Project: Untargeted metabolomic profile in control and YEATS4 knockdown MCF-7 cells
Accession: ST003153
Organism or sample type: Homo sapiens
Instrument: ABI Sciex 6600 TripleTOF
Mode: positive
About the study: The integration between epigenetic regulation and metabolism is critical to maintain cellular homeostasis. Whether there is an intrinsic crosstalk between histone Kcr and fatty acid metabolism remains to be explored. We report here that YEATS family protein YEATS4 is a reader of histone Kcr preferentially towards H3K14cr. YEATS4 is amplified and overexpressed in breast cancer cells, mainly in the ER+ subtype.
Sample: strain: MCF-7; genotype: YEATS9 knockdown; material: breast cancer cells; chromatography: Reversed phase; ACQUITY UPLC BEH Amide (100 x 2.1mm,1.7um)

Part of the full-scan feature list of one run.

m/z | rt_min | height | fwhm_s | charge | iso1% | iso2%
158.048 | 2.50 | 8.5e3 | 4 | - | - | -
536.428 | 2.50 | 3.2e3 | 7 | - | - | -
339.153 | 2.50 | 2.5e3 | 3 | - | - | -
521.117 | 2.50 | 2.4e3 | 6 | - | - | -
475.341 | 2.50 | 2.3e3 | 4 | - | - | -
282.081 | 2.50 | 2.0e3 | 3 | - | - | -
459.359 | 2.50 | 1.9e3 | 7 | - | - | -
449.377 | 2.50 | 1.8e3 | 5 | - | - | -
440.386 | 2.50 | 1.7e3 | 4 | - | - | -
94.043 | 2.51 | 4.5e3 | 6 | - | - | -
729.619 | 2.51 | 4.3e3 | 8 | - | - | -
524.357 | 2.51 | 2.3e3 | 3 | - | - | -
209.993 | 2.51 | 2.0e3 | 2 | - | - | -
798.540 | 2.51 | 1.7e3 | 8 | - | - | -
758.255 | 2.51 | 1.7e3 | 8 | 1 | 70 | -
474.217 | 2.51 | 1.5e3 | 3 | - | - | -
699.573 | 2.52 | 4.5e3 | 6 | - | - | -
768.590 | 2.52 | 2.4e3 | 4 | - | - | -
501.346 | 2.52 | 2.1e3 | 8 | - | - | -
394.321 | 2.52 | 1.7e3 | 10 | - | - | -
530.380 | 2.53 | 9.6e3 | 3 | 1 | 48 | -
271.128 | 2.53 | 7.9e3 | 4 | - | - | -
458.354 | 2.53 | 6.5e3 | 4 | - | - | -
453.362 | 2.53 | 5.5e3 | 6 | - | - | -
472.316 | 2.53 | 4.5e3 | 3 | - | - | -
751.607 | 2.53 | 4.2e3 | 3 | - | - | -
327.020 | 2.53 | 2.3e3 | 23 | - | - | -
140.086 | 2.53 | 1.8e3 | 9 | - | - | -
558.409 | 2.53 | 1.4e3 | 6 | - | - | -
754.569 | 2.54 | 8.5e3 | 4 | 1 | 55 | -
741.558 | 2.54 | 7.4e3 | 4 | 1 | 49 | -
392.309 | 2.54 | 6.9e3 | 6 | - | - | -
780.590 | 2.54 | 5.6e3 | 4 | 1 | 73 | -
739.550 | 2.54 | 5.6e3 | 4 | - | - | -
430.324 | 2.54 | 5.3e3 | 4 | - | - | -
528.364 | 2.54 | 4.1e3 | 4 | - | - | -
752.551 | 2.54 | 3.5e3 | 6 | 1 | 53 | -
855.675 | 2.54 | 3.3e3 | 2 | - | - | -
728.557 | 2.54 | 2.8e3 | 3 | - | - | -
695.544 | 2.54 | 2.2e3 | 2 | - | - | -
770.545 | 2.54 | 1.9e3 | 4 | - | - | -
193.115 | 2.54 | 1.9e3 | 5 | - | - | -
713.533 | 2.54 | 1.6e3 | 6 | - | - | -
697.556 | 2.55 | 1.1e4 | 4 | 1 | 42 | -
369.174 | 2.55 | 9.3e3 | 2 | - | - | -
343.308 | 2.55 | 9.2e3 | 2 | - | - | -
414.375 | 2.55 | 8.6e3 | 4 | - | - | -
370.309 | 2.55 | 6.6e3 | 5 | - | - | -
432.342 | 2.55 | 5.8e3 | 7 | 1 | 38 | -
771.193 | 2.55 | 5.2e3 | 4 | - | - | -
375.183 | 2.55 | 4.5e3 | 4 | - | - | -
711.570 | 2.55 | 4.2e3 | 4 | - | - | -
289.052 | 2.55 | 3.9e3 | 6 | - | - | -
412.357 | 2.55 | 3.9e3 | 3 | - | - | -
502.348 | 2.55 | 3.2e3 | 4 | - | - | -
533.135 | 2.55 | 2.8e3 | 6 | - | - | -
325.028 | 2.55 | 2.7e3 | 6 | - | - | -
490.423 | 2.55 | 2.3e3 | 3 | - | - | -
283.045 | 2.55 | 1.7e3 | 4 | - | - | -
620.390 | 2.55 | 1.7e3 | 4 | - | - | -
147.084 | 2.55 | 1.6e3 | 9 | - | - | -
422.355 | 2.56 | 1.2e4 | 4 | 1 | 29 | 27
506.380 | 2.56 | 1.0e4 | 5 | 1 | 38 | -
527.116 | 2.56 | 8.3e3 | 4 | 1 | 23 | -
432.339 | 2.56 | 6.8e3 | 7 | 1 | 32 | -
563.092 | 2.56 | 6.6e3 | 4 | 1 | 29 | 42
314.191 | 2.56 | 6.1e3 | 3 | - | - | -
319.012 | 2.56 | 5.7e3 | 5 | 1 | 17 | 38
268.184 | 2.56 | 4.6e3 | 2 | - | - | -
833.689 | 2.56 | 4.4e3 | 4 | 1 | 69 | -
585.074 | 2.56 | 4.1e3 | 5 | 1 | 31 | 41
420.337 | 2.56 | 3.0e3 | 8 | 1 | 45 | -
329.203 | 2.56 | 2.8e3 | 5 | - | - | -
238.116 | 2.56 | 2.4e3 | 6 | - | - | -
297.149 | 2.56 | 2.4e3 | 6 | - | - | -
224.075 | 2.56 | 2.1e3 | 6 | - | - | -
511.135 | 2.56 | 1.9e3 | 6 | - | - | -
330.206 | 2.56 | 1.9e3 | 3 | - | - | -
509.107 | 2.56 | 1.8e3 | 6 | - | - | -
649.554 | 2.56 | 1.8e3 | 6 | - | - | -
851.696 | 2.56 | 1.5e3 | 7 | 1 | 56 | -
398.952 | 2.56 | 1.5e3 | 4 | - | - | -
525.084 | 2.56 | 1.4e3 | 4 | - | - | -
317.202 | 2.57 | 1.3e4 | 4 | 1 | 19 | 7
210.192 | 2.57 | 8.6e3 | 3 | 1 | 20 | -
494.380 | 2.57 | 7.7e3 | 4 | 1 | 28 | -
133.054 | 2.57 | 6.8e3 | 4 | - | - | -
96.011 | 2.57 | 5.1e3 | 4 | - | - | -
218.100 | 2.57 | 4.1e3 | 11 | - | - | -
389.273 | 2.57 | 3.3e3 | 3 | - | - | -
805.653 | 2.57 | 3.2e3 | 3 | - | - | -
328.223 | 2.57 | 3.0e3 | 4 | - | - | -
687.572 | 2.57 | 2.9e3 | 3 | 1 | 44 | -
678.534 | 2.57 | 2.9e3 | 3 | - | - | -
286.197 | 2.57 | 2.1e3 | 6 | - | - | -
811.702 | 2.57 | 2.0e3 | 4 | - | - | -
715.604 | 2.57 | 1.9e3 | 3 | - | - | -
787.642 | 2.57 | 1.9e3 | 8 | 1 | 41 | -
184.079 | 2.57 | 1.8e3 | 4 | - | - | -
70.031 | 2.57 | 1.7e3 | 6 | - | - | -
488.111 | 2.57 | 1.4e3 | 4 | - | - | -
689.587 | 2.58 | 1.5e4 | 4 | 1 | 58 | 10
366.291 | 2.58 | 4.7e3 | 5 | 1 | 21 | -
497.151 | 2.58 | 3.7e3 | 2 | - | - | -
632.492 | 2.58 | 3.4e3 | 4 | 1 | 42 | -
487.125 | 2.58 | 3.2e3 | 4 | - | - | -
318.204 | 2.58 | 2.5e3 | 6 | 1 | 35 | -
813.718 | 2.58 | 1.5e3 | 4 | - | - | -
102.130 | 2.58 | 1.4e3 | 4 | - | - | -
673.556 | 2.59 | 1.3e4 | 3 | 1 | 41 | -
257.122 | 2.59 | 9.7e3 | 5 | 1 | 21 | -
462.388 | 2.59 | 9.0e3 | 4 | 1 | 37 | -
550.409 | 2.59 | 7.1e3 | 4 | 1 | 30 | -
284.110 | 2.59 | 6.4e3 | 6 | - | - | -
250.996 | 2.59 | 3.3e3 | 6 | - | - | -
634.505 | 2.59 | 3.2e3 | 3 | 1 | 54 | -
661.554 | 2.59 | 3.1e3 | 3 | 1 | 35 | -
371.047 | 2.59 | 2.0e3 | 6 | - | - | -
630.472 | 2.59 | 2.0e3 | 6 | 1 | 40 | -
220.114 | 2.59 | 1.9e3 | 16 | - | - | -
386.342 | 2.61 | 6.6e3 | 4 | - | - | -
568.363 | 2.61 | 6.6e3 | 3 | - | - | -
606.474 | 2.61 | 4.1e3 | 7 | 1 | 46 | -
298.108 | 2.61 | 3.8e3 | 6 | - | - | -
570.378 | 2.61 | 3.1e3 | 4 | - | - | -
654.474 | 2.61 | 2.8e3 | 6 | 1 | 52 | -
647.541 | 2.61 | 2.5e3 | 6 | - | - | -
478.349 | 2.61 | 2.3e3 | 4 | - | - | -
305.163 | 2.61 | 2.2e3 | 3 | - | - | -
450.388 | 2.61 | 2.0e3 | 3 | - | - | -
460.375 | 2.61 | 1.7e3 | 11 | - | - | -
537.430 | 2.61 | 1.6e3 | 4 | - | - | -
272.109 | 2.62 | 1.4e4 | 3 | - | - | -
520.181 | 2.62 | 2.2e3 | 3 | - | - | -
136.637 | 2.63 | 8.5e3 | 6 | - | - | -
94.042 | 2.63 | 5.6e3 | 4 | - | - | -
391.299 | 2.63 | 1.8e3 | 9 | - | - | -
390.102 | 2.63 | 1.6e3 | 2 | - | - | -
67.030 | 2.63 | 1.5e3 | 6 | - | - | -
499.076 | 2.64 | 1.9e3 | 4 | - | - | -
196.990 | 2.64 | 1.7e3 | 5 | - | - | -
699.566 | 2.64 | 1.6e3 | 4 | - | - | -
210.976 | 2.64 | 1.6e3 | 2 | - | - | -
456.336 | 2.65 | 4.8e3 | 2 | - | - | -
251.121 | 2.65 | 2.2e3 | 4 | - | - | -
105.073 | 2.65 | 1.7e3 | 2 | - | - | -
196.187 | 2.65 | 1.6e3 | 6 | - | - | -
547.380 | 2.65 | 1.4e3 | 4 | - | - | -
250.114 | 2.66 | 1.4e4 | 5 | - | - | -
181.015 | 2.66 | 1.2e4 | 4 | 1 | 14 | -
422.353 | 2.66 | 6.5e3 | 4 | - | - | -
626.443 | 2.66 | 6.0e3 | 6 | 1 | 41 | -
227.132 | 2.66 | 4.6e3 | 4 | - | - | -
86.073 | 2.66 | 3.5e3 | 4 | - | - | -
383.167 | 2.66 | 2.3e3 | 6 | - | - | -
648.422 | 2.66 | 2.0e3 | 4 | - | - | -
525.390 | 2.66 | 1.7e3 | 5 | - | - | -
345.298 | 2.66 | 1.6e3 | 7 | - | - | -
725.589 | 2.67 | 1.3e4 | 2 | 1 | 37 | 18
560.336 | 2.67 | 4.3e3 | 7 | 1 | 37 | -
579.444 | 2.67 | 3.4e3 | 4 | - | - | -
423.359 | 2.67 | 3.3e3 | 3 | - | - | -
561.216 | 2.67 | 2.3e3 | 2 | - | - | -
141.143 | 2.67 | 2.0e3 | 2 | - | - | -
283.126 | 2.67 | 1.8e3 | 7 | - | - | -
649.430 | 2.67 | 1.6e3 | 2 | - | - | -
643.381 | 2.67 | 1.6e3 | 8 | - | - | -
381.177 | 2.67 | 1.6e3 | 4 | - | - | -
504.365 | 2.67 | 1.5e3 | 9 | - | - | -
723.576 | 2.68 | 8.7e3 | 3 | 1 | 55 | -
560.330 | 2.68 | 4.1e3 | 5 | 1 | 39 | -
620.394 | 2.68 | 3.3e3 | 4 | - | - | -
754.567 | 2.68 | 3.3e3 | 4 | - | - | -
342.039 | 2.68 | 3.2e3 | 6 | - | - | -
192.108 | 2.68 | 2.9e3 | 4 | - | - | -
690.587 | 2.68 | 2.8e3 | 4 | - | - | -
342.277 | 2.68 | 2.0e3 | 7 | - | - | -
706.560 | 2.68 | 2.0e3 | 3 | - | - | -
579.454 | 2.68 | 1.6e3 | 7 | - | - | -
492.365 | 2.68 | 1.6e3 | 5 | - | - | -
200.054 | 2.68 | 1.6e3 | 3 | - | - | -
101.062 | 2.68 | 1.6e3 | 5 | - | - | -
685.234 | 2.68 | 1.6e3 | 10 | - | - | -
271.120 | 2.69 | 1.3e4 | 4 | - | - | -
697.556 | 2.69 | 6.7e3 | 4 | 1 | 45 | -
238.115 | 2.69 | 5.7e3 | 2 | - | - | -
689.590 | 2.69 | 3.7e3 | 4 | - | - | -
717.090 | 2.69 | 3.0e3 | 11 | - | - | -
410.345 | 2.69 | 2.6e3 | 3 | - | - | -
178.078 | 2.69 | 2.4e3 | 7 | - | - | -
713.526 | 2.69 | 2.4e3 | 3 | - | - | -
621.393 | 2.69 | 2.2e3 | 2 | - | - | -
573.396 | 2.69 | 2.2e3 | 3 | - | - | -
577.399 | 2.69 | 2.0e3 | 3 | - | - | -
113.727 | 2.69 | 2.0e3 | 5 | - | - | -
503.066 | 2.69 | 1.6e3 | 7 | - | - | -
317.201 | 2.70 | 1.4e4 | 4 | - | - | -
518.342 | 2.70 | 1.0e4 | 4 | 1 | 50 | -
610.211 | 2.70 | 4.3e3 | 10 | - | - | -
290.098 | 2.70 | 4.3e3 | 4 | - | - | -
430.320 | 2.70 | 4.1e3 | 2 | - | - | -
477.194 | 2.70 | 3.9e3 | 4 | - | - | -
555.420 | 2.70 | 3.1e3 | 5 | - | - | -
339.183 | 2.70 | 2.0e3 | 3 | - | - | -
311.129 | 2.70 | 2.0e3 | 7 | - | - | -
612.203 | 2.70 | 2.0e3 | 12 | - | - | -
366.287 | 2.70 | 1.6e3 | 4 | - | - | -
312.122 | 2.71 | 1.0e4 | 8 | 1 | 12 | -
267.117 | 2.71 | 8.3e3 | 5 | - | - | -
542.212 | 2.71 | 6.7e3 | 5 | - | - | -
658.093 | 2.71 | 3.8e3 | 7 | - | - | -
673.559 | 2.71 | 3.4e3 | 4 | - | - | -
537.188 | 2.71 | 3.2e3 | 16 | - | - | -
478.348 | 2.71 | 3.0e3 | 3 | - | - | -
285.113 | 2.71 | 2.2e3 | 6 | - | - | -
603.092 | 2.71 | 2.0e3 | 9 | - | - | -
315.185 | 2.71 | 2.0e3 | 5 | - | - | -
930.593 | 2.71 | 1.6e3 | 7 | 1 | 75 | -
746.603 | 2.71 | 1.6e3 | 8 | - | - | -
552.420 | 2.72 | 6.0e3 | 5 | 1 | 27 | -
499.072 | 2.72 | 3.9e3 | 4 | - | - | -
534.317 | 2.72 | 2.9e3 | 4 | - | - | -
564.425 | 2.72 | 2.4e3 | 7 | - | - | -
760.611 | 2.72 | 2.4e3 | 15 | - | - | -
785.215 | 2.72 | 2.0e3 | 6 | - | - | -
122.064 | 2.72 | 2.0e3 | 7 | - | - | -
686.230 | 2.72 | 2.0e3 | 9 | - | - | -
414.141 | 2.72 | 2.0e3 | 4 | - | - | -
717.582 | 2.72 | 2.0e3 | 9 | - | - | -
333.212 | 2.72 | 1.7e3 | 6 | - | - | -
568.362 | 2.73 | 1.2e4 | 5 | 1 | 37 | -
570.375 | 2.73 | 6.7e3 | 2 | 1 | 33 | -
388.241 | 2.73 | 6.5e3 | 3 | 1 | 31 | -
536.191 | 2.73 | 4.8e3 | 5 | - | - | -
332.220 | 2.73 | 4.8e3 | 6 | - | - | -
263.105 | 2.73 | 4.0e3 | 4 | - | - | -
606.479 | 2.73 | 4.0e3 | 5 | 1 | 40 | -
647.187 | 2.73 | 4.0e3 | 6 | - | - | -
293.115 | 2.73 | 3.6e3 | 9 | - | - | -
371.329 | 2.73 | 3.4e3 | 25 | - | - | -
574.408 | 2.73 | 2.4e3 | 3 | - | - | -
654.475 | 2.73 | 2.3e3 | 4 | - | - | -
157.080 | 2.73 | 2.0e3 | 7 | - | - | -
588.362 | 2.73 | 2.0e3 | 3 | - | - | -
630.471 | 2.73 | 1.6e3 | 3 | - | - | -
591.356 | 2.73 | 1.6e3 | 6 | - | - | -
1192.141 | 2.73 | 1.6e3 | 5 | - | - | -
294.111 | 2.74 | 1.2e4 | 7 | - | - | -
371.095 | 2.74 | 1.1e4 | 6 | - | - | -
112.053 | 2.74 | 8.1e3 | 3 | - | - | -
538.409 | 2.74 | 6.1e3 | 8 | - | - | -
713.096 | 2.74 | 4.7e3 | 9 | - | - | -
628.458 | 2.74 | 4.1e3 | 4 | - | - | -
646.189 | 2.74 | 3.5e3 | 4 | - | - | -
715.095 | 2.74 | 3.5e3 | 17 | - | - | -
102.131 | 2.74 | 3.2e3 | 4 | - | - | -
647.541 | 2.74 | 2.8e3 | 4 | - | - | -
528.330 | 2.74 | 2.4e3 | 3 | 1 | 46 | -
709.099 | 2.74 | 2.0e3 | 15 | - | - | -
102.935 | 2.74 | 1.8e3 | 40 | - | - | -
721.617 | 2.74 | 1.7e3 | 8 | - | - | -
361.287 | 2.74 | 1.6e3 | 3 | - | - | -
546.376 | 2.75 | 1.2e4 | 4 | 1 | 23 | -
198.155 | 2.75 | 5.5e3 | 6 | - | - | -
549.397 | 2.75 | 5.5e3 | 4 | - | - | -
390.102 | 2.75 | 5.1e3 | 7 | 1 | 31 | -
497.084 | 2.75 | 3.4e3 | 9 | - | - | -
662.088 | 2.75 | 3.1e3 | 15 | - | - | -
258.117 | 2.75 | 2.5e3 | 2 | - | - | -
468.084 | 2.75 | 2.5e3 | 7 | - | - | -
495.080 | 2.75 | 2.0e3 | 3 | - | - | -
656.095 | 2.75 | 2.0e3 | 7 | - | - | -
329.200 | 2.75 | 2.0e3 | 8 | - | - | -
705.555 | 2.75 | 1.9e3 | 8 | - | - | -
678.535 | 2.75 | 1.5e3 | 6 | - | - | -
444.385 | 2.75 | 1.5e3 | 2 | - | - | -
548.394 | 2.76 | 8.9e3 | 4 | - | - | -
537.396 | 2.76 | 5.4e3 | 4 | - | - | -
298.107 | 2.76 | 3.5e3 | 6 | - | - | -
719.595 | 2.76 | 2.2e3 | 6 | - | - | -
520.185 | 2.76 | 2.1e3 | 6 | - | - | -
527.405 | 2.76 | 1.9e3 | 2 | - | - | -
580.326 | 2.76 | 1.5e3 | 5 | - | - | -
452.333 | 2.77 | 1.1e4 | 3 | 1 | 29 | -
578.443 | 2.77 | 5.9e3 | 4 | 1 | 37 | -
542.345 | 2.77 | 5.4e3 | 6 | 1 | 28 | -
660.089 | 2.77 | 2.9e3 | 17 | - | - | -
295.114 | 2.77 | 2.8e3 | 3 | - | - | -
555.413 | 2.77 | 2.6e3 | 2 | - | - | -
298.112 | 2.77 | 2.5e3 | 9 | - | - | -
500.297 | 2.77 | 2.2e3 | 15 | - | - | -
786.632 | 2.77 | 2.0e3 | 9 | 1 | 41 | -
719.603 | 2.77 | 2.0e3 | 8 | - | - | -
534.373 | 2.77 | 1.8e3 | 6 | - | - | -
494.085 | 2.77 | 1.8e3 | 4 | - | - | -
520.774 | 2.77 | 1.7e3 | 8 | - | - | -
625.361 | 2.77 | 1.4e3 | 4 | - | - | -
339.302 | 2.78 | 5.0e3 | 4 | 1 | 35 | -
438.315 | 2.78 | 4.1e3 | 4 | 1 | 30 | -
733.585 | 2.78 | 3.2e3 | 15 | 1 | 45 | -
501.074 | 2.78 | 2.8e3 | 17 | - | - | -
147.084 | 2.78 | 1.7e3 | 3 | - | - | -
1194.140 | 2.78 | 1.6e3 | 3 | - | - | -
564.418 | 2.78 | 1.4e3 | 4 | - | - | -
345.232 | 2.79 | 6.2e3 | 6 | 1 | 29 | -
711.099 | 2.79 | 3.5e3 | 11 | 1 | 23 | -
704.552 | 2.79 | 3.3e3 | 8 | - | - | -
499.078 | 2.79 | 3.3e3 | 9 | - | - | -
626.356 | 2.79 | 2.1e3 | 6 | - | - | -
444.072 | 2.79 | 1.9e3 | 5 | - | - | -
495.085 | 2.79 | 1.6e3 | 4 | - | - | -
603.090 | 2.79 | 1.5e3 | 13 | - | - | -
663.485 | 2.79 | 1.4e3 | 10 | - | - | -
393.302 | 2.80 | 9.4e3 | 3 | 1 | 22 | -
376.275 | 2.80 | 8.5e3 | 3 | - | - | -
184.079 | 2.80 | 4.0e3 | 8 | - | - | -
186.118 | 2.80 | 2.8e3 | 3 | - | - | -
371.333 | 2.80 | 2.7e3 | 9 | - | - | -
442.370 | 2.80 | 2.6e3 | 4 | - | - | -
226.090 | 2.80 | 2.5e3 | 4 | - | - | -
470.333 | 2.80 | 2.5e3 | 3 | - | - | -
120.084 | 2.80 | 1.8e3 | 3 | - | - | -
281.110 | 2.80 | 1.7e3 | 8 | - | - | -
86.098 | 2.80 | 1.6e3 | 5 | - | - | -
706.569 | 2.80 | 1.5e3 | 8 | - | - | -
558.373 | 2.80 | 1.4e3 | 10 | - | - | -
158.122 | 2.81 | 1.5e4 | 3 | - | - | -
204.129 | 2.81 | 8.7e3 | 3 | - | - | -
556.363 | 2.81 | 4.0e3 | 4 | 1 | 46 | -
574.340 | 2.82 | 1.3e4 | 3 | 1 | 29 | -
87.046 | 2.82 | 8.4e3 | 3 | - | - | -
518.343 | 2.82 | 4.8e3 | 5 | - | - | -
210.157 | 2.82 | 3.5e3 | 3 | - | - | -
570.374 | 2.82 | 3.3e3 | 3 | - | - | -
651.559 | 2.82 | 2.5e3 | 8 | 1 | 45 | -
398.162 | 2.82 | 2.3e3 | 4 | - | - | -
182.160 | 2.82 | 2.1e3 | 8 | - | - | -
528.329 | 2.82 | 2.0e3 | 6 | - | - | -
228.167 | 2.82 | 1.9e3 | 6 | - | - | -
539.408 | 2.82 | 1.6e3 | 3 | - | - | -
650.547 | 2.82 | 1.4e3 | 6 | - | - | -
277.129 | 2.83 | 1.4e4 | 3 | 1 | 18 | -
354.159 | 2.83 | 5.4e3 | 4 | 1 | 28 | -
494.840 | 2.83 | 3.0e3 | 4 | 1 | 42 | -
627.560 | 2.83 | 2.7e3 | 8 | - | - | -
704.391 | 2.83 | 2.6e3 | 3 | 1 | 59 | -
259.117 | 2.83 | 2.0e3 | 3 | - | - | -
900.600 | 2.83 | 1.6e3 | 4 | 1 | 64 | -
902.613 | 2.83 | 1.5e3 | 3 | - | - | -
623.529 | 2.85 | 7.3e3 | 3 | 1 | 53 | -
388.242 | 2.85 | 5.9e3 | 5 | 1 | 19 | -
625.545 | 2.85 | 5.4e3 | 7 | - | - | -
250.997 | 2.85 | 3.3e3 | 18 | - | - | -
554.308 | 2.85 | 2.3e3 | 3 | 1 | 39 | -
516.329 | 2.85 | 1.9e3 | 3 | - | - | -
527.318 | 2.85 | 1.8e3 | 4 | - | - | -
538.190 | 2.85 | 1.6e3 | 8 | - | - | -
653.577 | 2.85 | 1.5e3 | 3 | 1 | 55 | -
720.600 | 2.85 | 1.5e3 | 4 | - | - | -
287.153 | 2.86 | 1.3e4 | 5 | 1 | 19 | -
245.194 | 2.86 | 8.4e3 | 3 | 1 | 14 | -
572.324 | 2.86 | 4.0e3 | 3 | 1 | 42 | -
599.529 | 2.86 | 3.1e3 | 4 | 1 | 59 | -
542.343 | 2.86 | 3.1e3 | 3 | 1 | 43 | -
476.332 | 2.86 | 2.1e3 | 4 | 1 | 41 | -
311.270 | 2.86 | 2.0e3 | 4 | - | - | -
492.326 | 2.86 | 1.8e3 | 9 | - | - | -
341.317 | 2.86 | 1.4e3 | 4 | - | - | -
203.146 | 2.87 | 1.4e4 | 3 | - | - | -
502.312 | 2.87 | 1.4e4 | 12 | 1 | 29 | -
166.078 | 2.87 | 5.4e3 | 4 | - | - | -
358.193 | 2.87 | 2.2e3 | 3 | - | - | -
492.330 | 2.87 | 2.0e3 | 11 | 2 | 97 | -
711.101 | 2.88 | 3.9e3 | 6 | - | - | -
194.088 | 2.88 | 3.9e3 | 3 | - | - | -
414.312 | 2.88 | 3.4e3 | 4 | - | - | -
506.343 | 2.88 | 3.1e3 | 8 | 1 | 30 | -
497.079 | 2.88 | 2.7e3 | 6 | - | - | -
91.056 | 2.88 | 1.7e3 | 2 | - | - | -
144.085 | 2.89 | 6.2e3 | 3 | - | - | -
329.161 | 2.89 | 3.2e3 | 4 | - | - | -
504.326 | 2.89 | 3.1e3 | 7 | 1 | 26 | -
649.548 | 2.89 | 2.6e3 | 5 | - | - | -
537.370 | 2.89 | 1.8e3 | 3 | - | - | -
462.317 | 2.90 | 4.2e3 | 5 | - | - | -
263.152 | 2.90 | 2.7e3 | 3 | 1 | 27 | -
603.558 | 2.90 | 2.2e3 | 7 | 1 | 37 | -
566.451 | 2.90 | 1.4e3 | 7 | - | - | -
600.339 | 2.91 | 5.5e3 | 3 | - | - | -
176.079 | 2.91 | 4.1e3 | 3 | - | - | -
174.081 | 2.91 | 3.9e3 | 3 | - | - | -
494.837 | 2.91 | 3.7e3 | 2 | - | - | -
499.075 | 2.91 | 3.6e3 | 5 | - | - | -
526.311 | 2.91 | 3.1e3 | 4 | - | - | -
626.547 | 2.91 | 2.9e3 | 7 | - | - | -
605.087 | 2.91 | 2.8e3 | 18 | - | - | -
607.085 | 2.91 | 2.6e3 | 17 | - | - | -
576.345 | 2.91 | 2.6e3 | 3 | - | - | -
656.094 | 2.91 | 1.8e3 | 6 | - | - | -
204.076 | 2.91 | 1.8e3 | 2 | - | - | -
